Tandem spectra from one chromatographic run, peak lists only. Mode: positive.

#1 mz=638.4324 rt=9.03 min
mz,intensity
87.0487,100
99.0831,38
117.0954,79
157.1244,44
175.1383,69
363.1601,32
389.2560,79
447.2953,70
505.3354,36
563.3665,45
615.7460,43
617.4080,46
635.0714,62
635.1521,59
635.4039,52
635.7552,31
636.1526,57
638.4315,33

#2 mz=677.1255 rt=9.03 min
mz,intensity
87.0497,26
99.0850,36
117.0941,99
133.0894,41
157.1272,30
175.1354,73
233.1768,29
389.2508,44
433.2621,31
447.2928,47
563.3777,32
621.4156,29
673.7599,38
673.9581,37
674.0997,77
674.2068,31
674.4439,100
674.7690,35

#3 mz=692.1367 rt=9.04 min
mz,intensity
87.0487,30
99.0850,45
115.0788,31
117.0951,100
133.0889,53
175.1365,68
313.2010,31
331.2089,27
389.2494,49
447.2973,42
505.3348,44
563.3763,33
621.4193,34
679.4577,31
684.7606,26
688.4460,65
688.7786,52
689.1140,58

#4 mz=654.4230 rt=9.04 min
mz,intensity
99.0858,6
103.0443,5
115.0811,6
117.0948,15
133.0908,9
157.1262,6
175.1374,8
233.1772,5
389.2551,7
407.1913,7
447.2568,5
447.2936,11
505.3409,6
563.3762,8
621.4189,6
650.7540,6
651.4151,6
654.4232,100

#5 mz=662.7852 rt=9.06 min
mz,intensity
87.0503,43
99.0856,43
115.0787,63
117.0941,100
133.0905,85
157.1268,56
175.1364,60
177.1165,66
389.2510,59
447.2894,79
505.3312,56
563.3849,54
609.4174,49
659.4312,88
659.6899,48
659.7708,88
659.9432,52
660.1064,56

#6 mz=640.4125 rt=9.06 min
mz,intensity
81.0354,5
87.0492,13
117.0946,10
133.0912,8
175.1364,6
331.2074,5
389.2516,10
447.2931,11
505.3322,9
563.3780,7
617.4056,5
621.4218,6
637.4398,15
637.6899,13
637.9324,14
638.1893,7
638.4305,7
640.4122,100

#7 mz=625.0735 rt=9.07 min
mz,intensity
99.0847,7
117.0938,13
157.1257,14
175.1364,14
223.0674,18
285.0120,9
299.0618,10
355.0703,13
371.2412,7
389.2523,17
403.2435,7
447.2927,16
505.3321,14
563.3738,11
621.4192,11
622.0298,8
622.4020,7
625.0750,100

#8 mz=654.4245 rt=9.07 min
mz,intensity
99.0844,10
115.0793,10
117.0952,14
133.0905,10
175.1350,10
177.1158,10
233.1769,7
313.2031,7
389.2230,7
389.2544,19
447.2907,14
505.3366,12
563.3757,9
621.3854,7
634.7531,7
650.7587,9
651.0721,10
654.4219,100

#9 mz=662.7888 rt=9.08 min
mz,intensity
115.0799,31
117.0954,100
133.0898,38
157.1272,29
175.1364,53
233.1780,32
371.2436,22
389.2511,66
433.2676,28
437.2376,23
447.2945,57
505.3349,42
549.3553,23
563.3790,38
659.4390,56
659.6980,22
659.7676,56
660.1014,23

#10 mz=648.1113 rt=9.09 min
mz,intensity
115.0801,46
117.0961,75
133.0900,43
157.1273,54
175.1371,43
177.1168,39
313.1992,27
389.2489,57
429.2823,26
433.2801,26
447.2949,53
505.3357,59
563.3735,39
621.4179,31
644.7612,65
645.0901,100
645.4232,48
645.4733,25

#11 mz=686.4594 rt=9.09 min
mz,intensity
99.0841,23
103.0419,27
117.0962,39
133.0896,36
157.1257,20
175.1361,28
177.1163,18
389.2498,22
447.2959,22
664.1019,24
664.4376,27
664.7706,24
683.4443,100
683.7762,59
683.9493,31
684.1077,50
684.4508,55
684.7336,25

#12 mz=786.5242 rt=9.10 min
mz,intensity
99.0855,3
117.0952,10
157.1100,4
157.1256,5
175.1370,6
186.1288,4
233.1773,3
389.2544,5
447.2615,3
447.2925,4
505.3040,4
505.3332,5
563.3428,4
563.3812,3
621.4170,3
679.4410,3
737.4722,3
786.5243,100

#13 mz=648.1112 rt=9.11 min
mz,intensity
87.0480,34
89.0642,31
99.0841,39
115.0793,36
117.0948,100
133.0889,41
175.1349,52
233.1780,31
313.2003,31
331.2114,33
389.2517,66
447.2959,52
505.3343,72
563.3779,52
621.4162,41
644.7510,64
645.0859,36
645.4241,39

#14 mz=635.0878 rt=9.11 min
mz,intensity
87.0487,10
117.0954,12
133.0900,11
175.1373,9
389.2500,11
438.2855,6
447.2930,17
505.3311,10
563.3749,9
621.4189,7
631.9130,7
632.1619,11
632.4087,20
632.6647,7
633.0607,6
633.1533,9
633.4129,6
635.0866,100

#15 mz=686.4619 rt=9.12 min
mz,intensity
87.0487,21
115.0795,23
117.0947,34
157.1262,32
175.1362,42
177.1167,23
233.1781,35
389.2472,19
563.3710,20
664.1093,20
664.7725,23
683.4446,100
683.7794,55
683.9469,23
684.1122,22
684.4536,49
684.7163,27
684.9604,44

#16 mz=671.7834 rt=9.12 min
mz,intensity
87.0485,8
99.0847,7
115.0802,9
117.0960,13
133.0904,8
175.1369,9
177.1169,6
389.2514,6
447.2972,7
649.4301,7
649.7612,8
650.0955,5
668.7645,20
669.0951,21
669.4310,100
669.7734,6
669.9345,68
670.0814,5

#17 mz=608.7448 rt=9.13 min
mz,intensity
87.0474,22
99.0836,15
117.0951,31
157.1264,21
175.1356,19
313.2039,14
371.2308,12
389.2523,19
447.2957,27
505.3304,20
563.3775,19
565.3485,14
586.0665,12
605.3996,100
605.7352,97
606.0701,68
606.3887,41
606.7356,18

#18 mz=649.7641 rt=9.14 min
mz,intensity
87.0484,7
89.0646,7
115.0791,6
117.0948,13
133.0917,7
175.1365,8
233.1780,7
389.2519,9
393.2123,6
447.2918,12
448.2981,6
505.3396,12
509.2965,6
563.3810,12
621.4166,7
647.4220,10
648.0615,6
649.7640,100

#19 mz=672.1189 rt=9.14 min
mz,intensity
87.0486,4
89.0646,4
103.0415,4
115.0781,7
117.0936,12
133.0905,5
157.1271,5
175.1364,5
447.2906,7
505.3318,6
649.4218,5
649.7653,4
668.7676,6
669.1030,11
669.4314,100
669.7693,7
669.9338,79
670.4358,34

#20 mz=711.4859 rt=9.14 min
mz,intensity
87.0487,27
99.0857,39
115.0799,30
117.0950,100
133.0906,46
157.1250,38
175.1361,92
177.1148,54
389.2443,27
447.2843,26
505.3293,33
654.1077,28
681.4363,29
707.7880,30
708.1303,64
708.4661,76
708.8068,45
709.4517,32

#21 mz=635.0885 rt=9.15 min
mz,intensity
87.0495,9
115.0797,6
117.0936,15
175.1369,7
313.2056,6
349.1875,7
389.2526,15
447.2910,16
505.3275,12
563.3724,11
621.4155,13
631.9091,6
632.1592,8
632.4100,13
632.6565,7
633.0566,7
633.3851,5
635.0872,100

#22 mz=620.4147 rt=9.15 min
mz,intensity
99.0852,5
117.0954,14
133.0894,9
157.1273,4
175.1369,7
233.1801,5
305.1561,4
313.2031,5
363.1990,5
389.2504,11
403.2294,4
447.2946,18
454.2886,4
505.3300,7
563.3787,8
609.3843,4
617.3967,5
620.4125,100

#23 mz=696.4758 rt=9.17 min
mz,intensity
87.0486,46
89.0645,33
99.0853,42
115.0787,32
117.0951,81
133.0887,64
157.1260,32
175.1376,75
233.1790,32
493.2999,30
505.3345,43
563.3726,39
681.4412,31
693.4483,92
693.7883,100
694.1270,69
694.4568,40
696.4697,43

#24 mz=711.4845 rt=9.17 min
mz,intensity
87.0477,63
99.0832,49
115.0805,67
117.0958,100
133.0892,56
157.1265,57
173.0841,33
175.1359,93
233.1773,53
505.3335,49
549.3464,32
681.4380,34
695.4513,35
707.7909,48
708.1257,84
708.4637,99
708.7877,43
709.4623,57

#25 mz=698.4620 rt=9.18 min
mz,intensity
87.0483,6
89.0650,5
99.0846,6
117.0939,8
133.0894,9
157.1249,7
175.1359,9
177.1177,6
389.2505,5
447.2886,7
563.3716,6
695.4580,6
695.7708,9
695.9697,10
696.2227,12
696.4648,11
696.7408,10
698.4619,100

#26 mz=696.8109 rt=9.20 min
mz,intensity
89.0646,29
99.0837,40
115.0808,46
117.0956,100
133.0896,50
157.1275,29
175.1361,42
177.1180,29
233.1791,30
389.2528,37
447.2917,36
505.3367,35
609.3794,31
621.4188,34
679.4548,31
693.4564,62
693.7927,56
694.4514,26

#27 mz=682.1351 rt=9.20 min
mz,intensity
87.0484,34
99.0858,39
117.0947,75
133.0895,55
157.1251,29
175.1368,67
177.1158,36
233.1784,30
419.2602,28
447.2912,29
505.3356,29
653.4116,42
678.7836,54
679.1130,89
679.4467,100
679.9417,39
680.1855,33
680.4590,37

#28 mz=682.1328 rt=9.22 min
mz,intensity
87.0488,39
89.0644,30
99.0840,49
115.0797,56
117.0942,98
133.0900,61
157.1263,44
175.1358,65
177.1166,30
233.1794,38
389.2487,53
447.2916,49
505.3330,36
563.3666,32
678.7862,42
679.1125,58
679.4562,100
680.4581,34

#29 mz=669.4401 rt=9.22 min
mz,intensity
87.0491,15
99.0842,5
115.0791,6
117.0944,11
133.0885,9
175.1357,6
177.1153,5
233.1794,5
389.2494,7
391.2321,5
447.2901,6
505.3341,5
563.3716,5
666.0857,6
666.4287,14
666.7601,8
667.4220,7
669.4380,100

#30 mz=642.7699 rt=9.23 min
mz,intensity
89.0646,20
115.0817,19
117.0957,63
175.1372,19
233.1832,15
374.2197,17
389.2509,33
435.2263,16
447.2961,36
505.3403,28
563.3790,27
620.7536,19
639.4136,46
639.7490,45
640.0910,29
640.4100,100
640.7363,18
640.9171,53

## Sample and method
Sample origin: Mus musculus
Instrument: impact
Extract: 50% methanol
Material: feces
Treatment: Trypanosoma cruzi infection (CL+Luc)
Time: day 21 post-infection
Health: Chagas disease (infected)
Infection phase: post
Latitude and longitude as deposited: 32.84 N, 117.26 W
Method: LC-MS C18 positive ESI, maXis Impact
Keywords: Chagas, fecal, Trypanosoma cruzi
